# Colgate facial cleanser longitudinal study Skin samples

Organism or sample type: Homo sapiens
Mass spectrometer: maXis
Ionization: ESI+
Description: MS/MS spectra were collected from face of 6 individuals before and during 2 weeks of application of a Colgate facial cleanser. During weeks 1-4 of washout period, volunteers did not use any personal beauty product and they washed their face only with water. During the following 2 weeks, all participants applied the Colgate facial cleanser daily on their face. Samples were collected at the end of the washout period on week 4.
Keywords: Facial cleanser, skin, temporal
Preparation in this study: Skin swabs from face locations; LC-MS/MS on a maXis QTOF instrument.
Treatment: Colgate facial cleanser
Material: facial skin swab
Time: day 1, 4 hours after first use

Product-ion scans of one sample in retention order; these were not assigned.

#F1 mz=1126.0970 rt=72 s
#1 (188.071,41)
#2 (189.071,4)
#3 (190.067,3)
#4 (205.098,100)
#5 (206.102,8)
#6 (249.061,2)
#7 (369.111,2)
#8 (468.913,2)
#9 (677.948,3)
#10 (922.008,15)
#11 (943.999,2)

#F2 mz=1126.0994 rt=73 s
#1 (119.065,2)
#2 (146.065,6)
#3 (159.092,5)
#4 (171.059,3)
#5 (188.070,42)
#6 (189.072,3)
#7 (190.076,2)
#8 (205.096,100)
#9 (206.098,20)
#10 (208.115,3)
#11 (249.924,2)
#12 (321.928,4)
#13 (325.185,3)
#14 (644.244,2)
#15 (677.958,4)
#16 (789.998,3)
#17 (825.051,2)
#18 (922.012,26)
#19 (923.006,5)
#20 (944.987,3)

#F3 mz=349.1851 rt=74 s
#1 (114.054,16)
#2 (172.011,13)
#3 (201.132,19)
#4 (251.095,26)
#5 (255.062,11)
#6 (267.201,13)
#7 (289.141,12)
#8 (303.092,10)
#9 (325.154,11)
#10 (327.157,21)
#11 (331.214,8)
#12 (349.187,100)

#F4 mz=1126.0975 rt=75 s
#1 (159.091,2)
#2 (188.070,25)
#3 (189.071,3)
#4 (198.087,2)
#5 (205.095,100)
#6 (206.099,14)
#7 (207.104,4)
#8 (433.947,2)
#9 (789.979,3)
#10 (922.016,25)
#11 (923.011,4)
#12 (943.990,3)

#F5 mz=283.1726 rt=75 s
#1 (97.103,61)
#2 (111.115,97)
#3 (115.077,65)
#4 (123.113,94)
#5 (157.117,67)
#6 (163.149,51)
#7 (166.091,63)
#8 (181.148,53)
#9 (196.036,100)
#10 (203.085,92)
#11 (223.095,56)
#12 (226.990,19)
#13 (235.202,53)
#14 (237.191,96)
#15 (243.238,79)
#16 (247.140,82)
#17 (263.162,82)
#18 (265.140,56)
#19 (267.142,99)

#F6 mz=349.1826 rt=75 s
#1 (131.067,15)
#2 (185.079,18)
#3 (186.082,14)
#4 (192.059,13)
#5 (205.090,15)
#6 (251.119,14)
#7 (291.155,14)
#8 (327.162,20)
#9 (329.184,12)
#10 (345.218,8)
#11 (349.185,100)

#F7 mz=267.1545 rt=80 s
#1 (85.101,7)
#2 (99.046,11)
#3 (135.079,10)
#4 (205.133,12)
#5 (207.096,10)
#6 (227.099,3)
#7 (244.023,10)
#8 (245.050,7)
#9 (250.149,8)
#10 (265.146,11)
#11 (267.156,100)

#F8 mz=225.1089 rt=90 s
#1 (123.115,18)
#2 (135.114,12)
#3 (178.077,21)
#4 (207.066,5)
#5 (207.171,17)
#6 (207.207,12)
#7 (223.099,11)
#8 (225.107,100)

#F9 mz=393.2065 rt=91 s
#1 (120.081,14)
#2 (219.014,2)
#3 (233.076,16)
#4 (285.074,12)
#5 (290.970,11)
#6 (299.203,12)
#7 (326.217,11)
#8 (327.155,10)
#9 (329.211,12)
#10 (330.188,6)
#11 (347.195,9)
#12 (365.180,10)
#13 (370.198,14)
#14 (371.204,25)
#15 (393.210,100)

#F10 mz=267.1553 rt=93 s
#1 (207.058,4)
#2 (220.189,11)
#3 (228.932,9)
#4 (233.221,8)
#5 (235.087,6)
#6 (249.153,14)
#7 (251.154,3)
#8 (251.236,10)
#9 (267.156,100)

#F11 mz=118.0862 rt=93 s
#1 (117.028,4)
#2 (117.072,11)
#3 (118.086,100)

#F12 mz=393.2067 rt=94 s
#1 (107.091,20)
#2 (194.095,10)
#3 (210.029,14)
#4 (221.043,13)
#5 (233.072,12)
#6 (234.082,22)
#7 (245.125,14)
#8 (256.072,18)
#9 (283.142,13)
#10 (335.266,13)
#11 (339.231,13)
#12 (393.207,100)

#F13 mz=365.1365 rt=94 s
#1 (117.091,5)
#2 (137.062,5)
#3 (179.067,7)
#4 (214.989,4)
#5 (233.079,4)
#6 (242.022,8)
#7 (243.107,5)
#8 (279.114,5)
#9 (280.105,8)
#10 (303.078,6)
#11 (303.132,8)
#12 (305.157,6)
#13 (311.179,5)
#14 (321.125,3)
#15 (321.221,6)
#16 (341.171,3)
#17 (343.203,6)
#18 (362.092,3)
#19 (363.168,10)
#20 (365.132,100)

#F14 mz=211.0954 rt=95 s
#1 (120.080,17)
#2 (149.062,100)
#3 (165.088,9)
#4 (211.095,57)

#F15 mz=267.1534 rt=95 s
#1 (121.101,6)
#2 (139.082,7)
#3 (151.113,7)
#4 (158.913,9)
#5 (164.147,8)
#6 (165.095,13)
#7 (171.140,10)
#8 (184.105,7)
#9 (191.056,2)
#10 (209.115,6)
#11 (231.140,5)
#12 (231.228,10)
#13 (248.165,8)
#14 (249.092,5)
#15 (259.048,8)
#16 (267.155,100)

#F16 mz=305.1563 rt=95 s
#1 (107.072,7)
#2 (111.083,11)
#3 (203.081,3)
#4 (203.108,7)
#5 (211.012,12)
#6 (249.041,10)
#7 (261.222,10)
#8 (290.203,2)
#9 (303.110,11)
#10 (305.155,100)

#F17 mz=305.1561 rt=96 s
#1 (83.018,11)
#2 (142.942,9)
#3 (207.137,7)
#4 (283.017,10)
#5 (305.155,100)

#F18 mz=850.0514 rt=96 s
#1 (212.914,8)
#2 (221.093,11)
#3 (248.000,10)
#4 (293.188,5)
#5 (302.928,7)
#6 (307.142,6)
#7 (319.942,8)
#8 (338.924,8)
#9 (339.947,14)
#10 (345.073,7)
#11 (348.749,7)
#12 (411.944,7)
#13 (440.008,7)
#14 (452.965,5)
#15 (461.018,7)
#16 (543.952,7)
#17 (551.995,4)
#18 (563.972,11)
#19 (583.969,11)
#20 (665.513,4)
#21 (675.978,19)
#22 (676.983,8)
#23 (693.980,6)
#24 (695.988,9)
#25 (808.001,100)
#26 (808.993,14)
#27 (810.029,7)
#28 (850.061,46)

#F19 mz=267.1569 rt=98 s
#1 (105.070,22)
#2 (191.106,15)
#3 (227.111,8)
#4 (232.084,16)
#5 (233.135,15)
#6 (240.038,14)
#7 (249.141,16)
#8 (251.284,7)
#9 (265.208,15)
#10 (267.154,100)

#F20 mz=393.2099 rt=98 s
#1 (109.100,14)
#2 (149.029,26)
#3 (166.036,14)
#4 (209.196,11)
#5 (233.084,8)
#6 (279.005,11)
#7 (303.156,5)
#8 (303.184,11)
#9 (311.172,5)
#10 (331.184,12)
#11 (348.198,10)
#12 (366.192,12)
#13 (373.317,10)
#14 (391.247,12)
#15 (393.213,100)

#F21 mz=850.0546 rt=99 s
#1 (225.108,5)
#2 (225.922,6)
#3 (227.927,6)
#4 (245.931,8)
#5 (246.920,13)
#6 (297.932,4)
#7 (298.211,5)
#8 (320.930,6)
#9 (339.934,5)
#10 (383.944,5)
#11 (452.948,7)
#12 (485.001,5)
#13 (501.062,5)
#14 (511.115,6)
#15 (515.977,5)
#16 (523.885,4)
#17 (543.989,4)
#18 (563.964,7)
#19 (583.990,6)
#20 (635.947,6)
#21 (635.980,5)
#22 (675.982,35)
#23 (695.977,9)
#24 (807.999,100)
#25 (808.988,13)
#26 (810.009,6)
#27 (818.002,6)
#28 (850.056,40)

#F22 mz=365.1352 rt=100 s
#1 (177.078,7)
#2 (207.996,6)
#3 (215.100,10)
#4 (244.089,5)
#5 (279.116,7)
#6 (279.149,6)
#7 (287.148,4)
#8 (303.078,3)
#9 (305.158,5)
#10 (306.160,12)
#11 (315.169,6)
#12 (321.119,4)
#13 (348.150,5)
#14 (363.159,43)
#15 (363.255,4)
#16 (365.139,100)

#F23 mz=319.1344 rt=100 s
#1 (147.042,12)
#2 (183.112,8)
#3 (187.149,7)
#4 (226.082,5)
#5 (227.090,9)
#6 (245.074,15)
#7 (259.114,12)
#8 (261.132,6)
#9 (273.006,10)
#10 (317.199,11)
#11 (319.136,100)

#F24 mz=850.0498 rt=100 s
#1 (183.944,7)
#2 (227.932,7)
#3 (236.959,8)
#4 (246.921,8)
#5 (248.923,6)
#6 (320.949,7)
#7 (321.937,6)
#8 (359.949,10)
#9 (411.948,7)
#10 (432.953,7)
#11 (436.944,7)
#12 (442.994,7)
#13 (451.958,16)
#14 (471.955,6)
#15 (472.940,7)
#16 (543.972,10)
#17 (563.965,14)
#18 (564.984,6)
#19 (576.340,13)
#20 (635.978,6)
#21 (656.013,8)
#22 (675.975,18)
#23 (676.014,10)
#24 (808.003,100)
#25 (809.005,21)
#26 (810.025,8)
#27 (810.092,7)
#28 (850.048,28)

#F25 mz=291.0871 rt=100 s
#1 (139.036,44)
#2 (140.042,50)
#3 (160.053,12)
#4 (163.112,14)
#5 (165.062,36)
#6 (179.072,18)
#7 (181.085,14)
#8 (188.065,19)
#9 (193.038,13)
#10 (207.077,21)
#11 (231.151,12)
#12 (249.086,36)
#13 (289.091,67)
#14 (291.090,100)

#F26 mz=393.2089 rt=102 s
#1 (116.071,14)
#2 (149.031,8)
#3 (211.103,5)
#4 (223.114,10)
#5 (227.205,10)
#6 (233.078,10)
#7 (249.156,12)
#8 (309.972,8)
#9 (321.102,6)
#10 (325.208,14)
#11 (326.155,6)
#12 (327.160,6)
#13 (329.162,9)
#14 (345.229,8)
#15 (347.160,7)
#16 (347.186,6)
#17 (349.138,7)
#18 (352.199,6)
#19 (363.234,6)
#20 (391.200,7)
#21 (391.244,13)
#22 (393.214,100)

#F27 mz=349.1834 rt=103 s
#1 (80.946,6)
#2 (185.081,10)
#3 (186.084,4)
#4 (228.173,4)
#5 (291.069,3)
#6 (328.128,2)
#7 (331.230,5)
#8 (332.094,4)
#9 (345.837,2)
#10 (347.199,3)
#11 (349.183,100)

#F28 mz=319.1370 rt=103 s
#1 (115.039,8)
#2 (149.061,12)
#3 (169.065,11)
#4 (210.081,10)
#5 (257.218,8)
#6 (259.111,13)
#7 (273.131,11)
#8 (275.109,9)
#9 (299.185,9)
#10 (303.133,14)
#11 (317.203,4)
#12 (319.134,100)

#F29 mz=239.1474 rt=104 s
#1 (85.100,64)
#2 (89.057,57)
#3 (99.044,45)
#4 (105.031,25)
#5 (133.086,100)
#6 (143.110,66)
#7 (163.075,41)
#8 (165.090,52)
#9 (177.112,29)
#10 (221.144,36)
#11 (223.121,24)
#12 (223.210,49)

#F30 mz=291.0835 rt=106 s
#1 (123.047,81)
#2 (139.036,50)
#3 (155.078,21)
#4 (165.057,59)
#5 (182.073,25)
#6 (207.066,87)
#7 (209.189,32)
#8 (231.080,10)
#9 (249.074,32)
#10 (267.135,21)
#11 (273.093,29)
#12 (273.149,33)
#13 (275.995,30)
#14 (289.022,7)
#15 (289.089,100)
#16 (289.135,26)
#17 (289.184,35)
